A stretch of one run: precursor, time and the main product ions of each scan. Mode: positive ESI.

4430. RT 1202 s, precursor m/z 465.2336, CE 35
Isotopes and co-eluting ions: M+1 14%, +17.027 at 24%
peak_mz:170.180; rel:1
peak_mz:194.038; rel:11
peak_mz:215.132; rel:11
peak_mz:221.083; rel:2
peak_mz:223.132; rel:100
peak_mz:225.130; rel:5
peak_mz:243.008; rel:15
peak_mz:285.150; rel:2
peak_mz:289.009; rel:2
peak_mz:295.232; rel:6
peak_mz:303.152; rel:11
peak_mz:342.103; rel:11
peak_mz:344.054; rel:42
peak_mz:345.267; rel:3
peak_mz:363.129; rel:2
peak_mz:372.158; rel:14
peak_mz:381.168; rel:1
peak_mz:390.186; rel:16
peak_mz:392.934; rel:3
peak_mz:404.775; rel:4
peak_mz:407.266; rel:3
peak_mz:416.107; rel:1
peak_mz:419.129; rel:2
peak_mz:428.958; rel:4
peak_mz:436.679; rel:4
peak_mz:440.535; rel:2
peak_mz:446.946; rel:38
peak_mz:447.754; rel:1

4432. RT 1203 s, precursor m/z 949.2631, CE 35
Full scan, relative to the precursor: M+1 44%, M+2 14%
peak_mz:294.050; rel:8
peak_mz:449.392; rel:18
peak_mz:491.175; rel:11
peak_mz:563.052; rel:19
peak_mz:588.899; rel:17
peak_mz:590.947; rel:15
peak_mz:592.938; rel:16
peak_mz:607.071; rel:22
peak_mz:611.147; rel:23
peak_mz:626.154; rel:18
peak_mz:649.108; rel:15
peak_mz:695.451; rel:31
peak_mz:704.488; rel:10
peak_mz:723.320; rel:20
peak_mz:755.129; rel:11
peak_mz:769.151; rel:11
peak_mz:771.434; rel:20
peak_mz:786.177; rel:31
peak_mz:787.002; rel:100
peak_mz:788.217; rel:14
peak_mz:829.371; rel:23
peak_mz:877.056; rel:66
peak_mz:895.180; rel:16
peak_mz:899.200; rel:18
peak_mz:903.796; rel:22
peak_mz:905.516; rel:15
peak_mz:921.646; rel:10
peak_mz:931.169; rel:59

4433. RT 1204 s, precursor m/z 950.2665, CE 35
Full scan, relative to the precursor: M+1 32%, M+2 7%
peak_mz:287.148; rel:43
peak_mz:288.217; rel:26
peak_mz:311.076; rel:15
peak_mz:339.051; rel:36
peak_mz:340.297; rel:15
peak_mz:420.236; rel:13
peak_mz:449.072; rel:23
peak_mz:476.273; rel:21
peak_mz:501.270; rel:12
peak_mz:501.883; rel:13
peak_mz:533.448; rel:19
peak_mz:541.996; rel:14
peak_mz:563.094; rel:19
peak_mz:575.021; rel:15
peak_mz:593.239; rel:14
peak_mz:611.097; rel:99
peak_mz:625.926; rel:22
peak_mz:630.832; rel:16
peak_mz:642.304; rel:16
peak_mz:651.027; rel:14
peak_mz:752.268; rel:11
peak_mz:786.319; rel:29
peak_mz:786.971; rel:100
peak_mz:788.193; rel:76
peak_mz:829.256; rel:14
peak_mz:905.910; rel:12
peak_mz:913.278; rel:14
peak_mz:932.163; rel:13

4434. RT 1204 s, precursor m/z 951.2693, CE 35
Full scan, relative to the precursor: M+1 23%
peak_mz:383.017; rel:12
peak_mz:405.068; rel:12
peak_mz:492.118; rel:15
peak_mz:550.252; rel:18
peak_mz:562.794; rel:12
peak_mz:567.761; rel:32
peak_mz:613.191; rel:18
peak_mz:624.471; rel:20
peak_mz:627.226; rel:94
peak_mz:650.138; rel:14
peak_mz:686.396; rel:34
peak_mz:715.294; rel:23
peak_mz:722.172; rel:17
peak_mz:756.822; rel:13
peak_mz:771.296; rel:37
peak_mz:773.513; rel:36
peak_mz:780.211; rel:34
peak_mz:788.335; rel:42
peak_mz:789.218; rel:100
peak_mz:805.260; rel:12
peak_mz:810.626; rel:28
peak_mz:817.831; rel:17
peak_mz:851.422; rel:34
peak_mz:852.387; rel:12
peak_mz:864.917; rel:58
peak_mz:910.258; rel:24
peak_mz:913.718; rel:38
peak_mz:933.296; rel:47

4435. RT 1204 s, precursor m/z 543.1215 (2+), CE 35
peak_mz:210.018; rel:22
peak_mz:294.353; rel:72
peak_mz:362.091; rel:21
peak_mz:380.076; rel:45
peak_mz:381.225; rel:26
peak_mz:412.825; rel:20
peak_mz:421.550; rel:22
peak_mz:435.768; rel:43
peak_mz:450.959; rel:27
peak_mz:456.212; rel:39
peak_mz:457.245; rel:58
peak_mz:461.251; rel:49
peak_mz:487.113; rel:33
peak_mz:498.231; rel:35
peak_mz:501.904; rel:28
peak_mz:503.038; rel:19
peak_mz:505.031; rel:20
peak_mz:506.330; rel:32
peak_mz:509.715; rel:23
peak_mz:512.373; rel:30
peak_mz:524.189; rel:100
peak_mz:524.989; rel:93
peak_mz:526.053; rel:48
peak_mz:526.875; rel:33
peak_mz:528.039; rel:62
peak_mz:633.939; rel:32
peak_mz:637.183; rel:27
peak_mz:691.099; rel:27

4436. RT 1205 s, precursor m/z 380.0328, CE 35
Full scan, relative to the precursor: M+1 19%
peak_mz:177.106; rel:1
peak_mz:188.029; rel:2
peak_mz:209.124; rel:1
peak_mz:233.992; rel:2
peak_mz:251.045; rel:48
peak_mz:305.075; rel:5
peak_mz:310.020; rel:2
peak_mz:311.187; rel:12
peak_mz:311.962; rel:100
peak_mz:362.251; rel:2

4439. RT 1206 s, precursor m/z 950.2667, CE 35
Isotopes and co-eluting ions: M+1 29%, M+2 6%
peak_mz:329.245; rel:45
peak_mz:450.384; rel:34
peak_mz:502.231; rel:36
peak_mz:522.171; rel:15
peak_mz:525.986; rel:31
peak_mz:537.607; rel:29
peak_mz:557.216; rel:20
peak_mz:594.028; rel:24
peak_mz:605.196; rel:57
peak_mz:623.878; rel:21
peak_mz:648.872; rel:23
peak_mz:664.243; rel:18
peak_mz:682.415; rel:24
peak_mz:704.391; rel:30
peak_mz:752.370; rel:64
peak_mz:785.459; rel:25
peak_mz:787.238; rel:100
peak_mz:787.867; rel:86
peak_mz:788.501; rel:94
peak_mz:796.766; rel:61
peak_mz:816.564; rel:80
peak_mz:831.254; rel:56
peak_mz:843.144; rel:28
peak_mz:846.741; rel:50
peak_mz:896.160; rel:20
peak_mz:904.376; rel:36
peak_mz:931.313; rel:37
peak_mz:932.318; rel:81

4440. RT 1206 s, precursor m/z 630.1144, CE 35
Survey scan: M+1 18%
peak_mz:261.073; rel:11
peak_mz:262.256; rel:17
peak_mz:361.874; rel:14
peak_mz:371.125; rel:16
peak_mz:378.177; rel:33
peak_mz:381.247; rel:16
peak_mz:389.982; rel:12
peak_mz:391.081; rel:21
peak_mz:422.029; rel:14
peak_mz:437.892; rel:12
peak_mz:463.712; rel:20
peak_mz:467.457; rel:11
peak_mz:468.128; rel:23
peak_mz:469.307; rel:10
peak_mz:493.867; rel:16
peak_mz:523.757; rel:68
peak_mz:540.197; rel:14
peak_mz:543.764; rel:12
peak_mz:548.680; rel:23
peak_mz:555.876; rel:16
peak_mz:565.960; rel:24
peak_mz:583.611; rel:100
peak_mz:584.483; rel:14
peak_mz:598.767; rel:19
peak_mz:610.905; rel:55
peak_mz:611.779; rel:49
peak_mz:613.964; rel:10
peak_mz:617.050; rel:18

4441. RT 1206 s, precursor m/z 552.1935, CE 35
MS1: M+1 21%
peak_mz:178.113; rel:2
peak_mz:181.103; rel:44
peak_mz:209.105; rel:6
peak_mz:269.073; rel:100
peak_mz:352.975; rel:1
peak_mz:377.197; rel:1
peak_mz:516.511; rel:1

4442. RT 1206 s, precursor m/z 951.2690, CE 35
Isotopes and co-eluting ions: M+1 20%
peak_mz:379.160; rel:24
peak_mz:386.023; rel:26
peak_mz:412.242; rel:18
peak_mz:474.125; rel:22
peak_mz:488.692; rel:17
peak_mz:544.908; rel:77
peak_mz:564.729; rel:55
peak_mz:588.990; rel:45
peak_mz:631.376; rel:23
peak_mz:686.339; rel:58
peak_mz:732.298; rel:39
peak_mz:741.144; rel:46
peak_mz:776.425; rel:53
peak_mz:788.541; rel:31
peak_mz:802.539; rel:24
peak_mz:818.291; rel:60
peak_mz:830.971; rel:18
peak_mz:840.938; rel:22
peak_mz:845.498; rel:29
peak_mz:860.722; rel:37
peak_mz:876.451; rel:31
peak_mz:883.397; rel:59
peak_mz:893.209; rel:16
peak_mz:907.106; rel:100
peak_mz:919.117; rel:36
peak_mz:932.907; rel:37
peak_mz:933.567; rel:23
peak_mz:934.609; rel:32

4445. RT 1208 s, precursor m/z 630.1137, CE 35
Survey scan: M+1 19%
peak_mz:261.233; rel:12
peak_mz:345.224; rel:14
peak_mz:363.312; rel:9
peak_mz:373.129; rel:9
peak_mz:378.026; rel:23
peak_mz:380.686; rel:16
peak_mz:382.029; rel:10
peak_mz:391.341; rel:12
peak_mz:433.188; rel:9
peak_mz:435.909; rel:13
peak_mz:437.833; rel:16
peak_mz:468.155; rel:8
peak_mz:480.016; rel:10
peak_mz:497.238; rel:18
peak_mz:506.183; rel:11
peak_mz:517.786; rel:20
peak_mz:520.635; rel:11
peak_mz:523.582; rel:100
peak_mz:524.393; rel:10
peak_mz:541.283; rel:8
peak_mz:554.770; rel:10
peak_mz:564.433; rel:16
peak_mz:565.814; rel:33
peak_mz:576.750; rel:9
peak_mz:583.648; rel:71
peak_mz:586.739; rel:11
peak_mz:611.283; rel:74
peak_mz:612.222; rel:50

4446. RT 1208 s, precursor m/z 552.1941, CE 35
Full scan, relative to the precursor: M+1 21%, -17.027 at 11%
peak_mz:178.083; rel:2
peak_mz:181.098; rel:47
peak_mz:209.080; rel:6
peak_mz:269.023; rel:100
peak_mz:353.055; rel:1
peak_mz:377.051; rel:1

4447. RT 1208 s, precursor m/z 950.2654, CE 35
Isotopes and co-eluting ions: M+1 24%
peak_mz:353.057; rel:47
peak_mz:375.016; rel:36
peak_mz:449.905; rel:37
peak_mz:487.905; rel:34
peak_mz:538.332; rel:36
peak_mz:589.558; rel:37
peak_mz:608.272; rel:61
peak_mz:625.995; rel:51
peak_mz:642.292; rel:84
peak_mz:658.181; rel:41
peak_mz:662.476; rel:55
peak_mz:683.727; rel:33
peak_mz:686.800; rel:56
peak_mz:702.433; rel:28
peak_mz:705.385; rel:32
peak_mz:736.402; rel:58
peak_mz:746.983; rel:52
peak_mz:811.860; rel:37
peak_mz:822.401; rel:34
peak_mz:838.294; rel:79
peak_mz:842.208; rel:39
peak_mz:852.847; rel:36
peak_mz:870.255; rel:100
peak_mz:916.304; rel:29
peak_mz:917.871; rel:33
peak_mz:918.605; rel:70
peak_mz:931.901; rel:55
peak_mz:932.743; rel:58

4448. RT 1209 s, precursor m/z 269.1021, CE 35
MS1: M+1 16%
peak_mz:181.077; rel:100
peak_mz:209.061; rel:13
peak_mz:225.197; rel:1
peak_mz:237.020; rel:8
peak_mz:241.119; rel:6

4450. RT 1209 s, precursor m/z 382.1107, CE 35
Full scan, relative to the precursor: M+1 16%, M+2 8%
peak_mz:130.055; rel:5
peak_mz:150.147; rel:2
peak_mz:177.031; rel:4
peak_mz:235.923; rel:11
peak_mz:253.003; rel:100
peak_mz:307.054; rel:10
peak_mz:313.358; rel:1
peak_mz:313.982; rel:5
peak_mz:364.140; rel:2

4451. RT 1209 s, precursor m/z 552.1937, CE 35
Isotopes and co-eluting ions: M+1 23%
peak_mz:178.147; rel:2
peak_mz:181.140; rel:43
peak_mz:209.064; rel:6
peak_mz:241.132; rel:1
peak_mz:269.076; rel:100
peak_mz:353.035; rel:1
peak_mz:377.146; rel:1
peak_mz:516.797; rel:1

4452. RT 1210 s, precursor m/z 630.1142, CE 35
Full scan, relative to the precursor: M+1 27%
peak_mz:344.313; rel:12
peak_mz:363.210; rel:10
peak_mz:372.835; rel:12
peak_mz:378.082; rel:24
peak_mz:384.964; rel:9
peak_mz:389.929; rel:10
peak_mz:416.729; rel:14
peak_mz:421.978; rel:11
peak_mz:438.406; rel:9
peak_mz:462.039; rel:8
peak_mz:463.884; rel:8
peak_mz:467.274; rel:8
peak_mz:475.518; rel:8
peak_mz:480.104; rel:9
peak_mz:483.369; rel:14
peak_mz:493.839; rel:21
peak_mz:498.075; rel:13
peak_mz:523.708; rel:100
peak_mz:540.258; rel:25
peak_mz:543.781; rel:12
peak_mz:549.215; rel:18
peak_mz:565.620; rel:11
peak_mz:566.222; rel:19
peak_mz:583.870; rel:71
peak_mz:589.033; rel:13
peak_mz:593.041; rel:8
peak_mz:611.244; rel:38
peak_mz:612.357; rel:47

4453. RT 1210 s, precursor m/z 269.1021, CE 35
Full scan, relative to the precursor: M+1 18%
peak_mz:181.051; rel:100
peak_mz:209.076; rel:13
peak_mz:225.169; rel:1
peak_mz:237.057; rel:8
peak_mz:241.102; rel:6

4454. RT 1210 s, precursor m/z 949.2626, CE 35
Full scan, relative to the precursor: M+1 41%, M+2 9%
peak_mz:408.271; rel:15
peak_mz:422.285; rel:13
peak_mz:431.090; rel:55
peak_mz:436.041; rel:100
peak_mz:503.220; rel:16
peak_mz:544.890; rel:23
peak_mz:562.892; rel:38
peak_mz:564.956; rel:25
peak_mz:592.979; rel:35
peak_mz:607.269; rel:15
peak_mz:625.209; rel:18
peak_mz:627.748; rel:26
peak_mz:647.169; rel:13
peak_mz:701.403; rel:16
peak_mz:734.482; rel:14
peak_mz:740.874; rel:27
peak_mz:768.401; rel:54
peak_mz:777.043; rel:21
peak_mz:801.264; rel:14
peak_mz:802.057; rel:35
peak_mz:815.222; rel:14
peak_mz:816.216; rel:24
peak_mz:817.561; rel:44
peak_mz:826.020; rel:14
peak_mz:891.545; rel:26
peak_mz:900.940; rel:57
peak_mz:904.966; rel:15
peak_mz:930.608; rel:46

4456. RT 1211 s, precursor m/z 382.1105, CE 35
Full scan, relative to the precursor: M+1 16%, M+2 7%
peak_mz:130.158; rel:6
peak_mz:150.173; rel:1
peak_mz:177.016; rel:5
peak_mz:235.932; rel:11
peak_mz:253.025; rel:100
peak_mz:289.167; rel:1
peak_mz:307.003; rel:10
peak_mz:314.035; rel:4
peak_mz:363.985; rel:2

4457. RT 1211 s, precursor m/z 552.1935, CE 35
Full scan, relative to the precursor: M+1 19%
peak_mz:178.093; rel:1
peak_mz:181.106; rel:45
peak_mz:209.056; rel:6
peak_mz:269.059; rel:100
peak_mz:353.013; rel:1
peak_mz:376.969; rel:2
peak_mz:516.399; rel:1

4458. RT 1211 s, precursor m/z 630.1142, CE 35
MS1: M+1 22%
peak_mz:269.198; rel:8
peak_mz:318.105; rel:10
peak_mz:327.325; rel:6
peak_mz:373.202; rel:8
peak_mz:377.920; rel:41
peak_mz:380.332; rel:10
peak_mz:381.210; rel:8
peak_mz:436.185; rel:10
peak_mz:437.323; rel:14
peak_mz:461.858; rel:8
peak_mz:467.563; rel:11
peak_mz:468.263; rel:9
peak_mz:479.879; rel:18
peak_mz:492.492; rel:7
peak_mz:493.790; rel:9
peak_mz:498.181; rel:8
peak_mz:514.278; rel:13
peak_mz:523.776; rel:100
peak_mz:540.039; rel:16
peak_mz:547.899; rel:13
peak_mz:549.017; rel:7
peak_mz:549.962; rel:7
peak_mz:565.349; rel:11
peak_mz:565.963; rel:33
peak_mz:583.709; rel:89
peak_mz:584.405; rel:13
peak_mz:611.151; rel:28
peak_mz:612.187; rel:32

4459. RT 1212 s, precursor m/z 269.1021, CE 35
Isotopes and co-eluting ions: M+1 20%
peak_mz:181.135; rel:100
peak_mz:209.112; rel:14
peak_mz:225.278; rel:2
peak_mz:237.038; rel:8
peak_mz:241.065; rel:6

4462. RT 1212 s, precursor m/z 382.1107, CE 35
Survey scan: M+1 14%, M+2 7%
peak_mz:130.106; rel:6
peak_mz:150.114; rel:1
peak_mz:177.063; rel:4
peak_mz:236.036; rel:10
peak_mz:253.024; rel:100
peak_mz:288.923; rel:1
peak_mz:307.081; rel:9
peak_mz:313.937; rel:4
peak_mz:364.038; rel:2

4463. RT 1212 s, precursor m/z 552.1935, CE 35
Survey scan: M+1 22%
peak_mz:178.119; rel:2
peak_mz:181.097; rel:47
peak_mz:209.219; rel:7
peak_mz:241.112; rel:1
peak_mz:269.011; rel:100
peak_mz:353.034; rel:1
peak_mz:377.075; rel:1
peak_mz:480.913; rel:1
peak_mz:516.694; rel:1

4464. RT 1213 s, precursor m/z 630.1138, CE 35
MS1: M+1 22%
peak_mz:363.230; rel:17
peak_mz:371.425; rel:9
peak_mz:378.022; rel:27
peak_mz:380.462; rel:12
peak_mz:381.313; rel:12
peak_mz:415.053; rel:7
peak_mz:447.467; rel:8
peak_mz:467.264; rel:26
peak_mz:468.270; rel:19
peak_mz:479.877; rel:12
peak_mz:481.493; rel:7
peak_mz:514.376; rel:8
peak_mz:523.659; rel:100
peak_mz:546.710; rel:7
peak_mz:548.198; rel:27
peak_mz:549.275; rel:15
peak_mz:559.392; rel:7
peak_mz:565.918; rel:30
peak_mz:570.170; rel:10
peak_mz:583.249; rel:17
peak_mz:583.906; rel:37
peak_mz:586.097; rel:8
peak_mz:594.321; rel:12
peak_mz:597.537; rel:9
peak_mz:604.179; rel:12
peak_mz:611.509; rel:34
peak_mz:612.268; rel:29
peak_mz:613.302; rel:11

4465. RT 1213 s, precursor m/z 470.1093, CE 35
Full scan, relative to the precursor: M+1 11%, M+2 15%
peak_mz:179.062; rel:2
peak_mz:202.171; rel:2
peak_mz:217.113; rel:1
peak_mz:219.051; rel:17
peak_mz:250.989; rel:4
peak_mz:330.123; rel:1
peak_mz:340.834; rel:11
peak_mz:348.073; rel:100
peak_mz:380.054; rel:26
peak_mz:452.028; rel:17

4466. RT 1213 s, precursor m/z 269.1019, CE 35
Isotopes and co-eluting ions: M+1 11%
peak_mz:181.057; rel:100
peak_mz:209.142; rel:13
peak_mz:225.225; rel:3
peak_mz:237.070; rel:7
peak_mz:241.163; rel:6

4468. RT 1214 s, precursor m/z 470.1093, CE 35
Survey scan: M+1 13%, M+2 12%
peak_mz:179.032; rel:2
peak_mz:217.017; rel:2
peak_mz:219.098; rel:13
peak_mz:251.062; rel:3
peak_mz:340.833; rel:9
peak_mz:348.123; rel:100
peak_mz:380.024; rel:21
peak_mz:452.060; rel:10

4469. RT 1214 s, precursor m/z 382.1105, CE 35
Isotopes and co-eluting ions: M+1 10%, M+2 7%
peak_mz:130.072; rel:5
peak_mz:150.064; rel:2
peak_mz:177.127; rel:4
peak_mz:236.039; rel:8
peak_mz:252.976; rel:100
peak_mz:289.136; rel:1
peak_mz:306.345; rel:1
peak_mz:307.095; rel:10
peak_mz:313.992; rel:6
peak_mz:364.031; rel:4

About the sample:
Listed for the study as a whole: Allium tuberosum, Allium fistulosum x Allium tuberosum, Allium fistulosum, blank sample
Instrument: LTQ-FT (Thermo Fisher Scientific)
Run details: tissue: leaf; cultivar: Nakamidori; organism: Allium fistulosum x Allium tuberosum
Data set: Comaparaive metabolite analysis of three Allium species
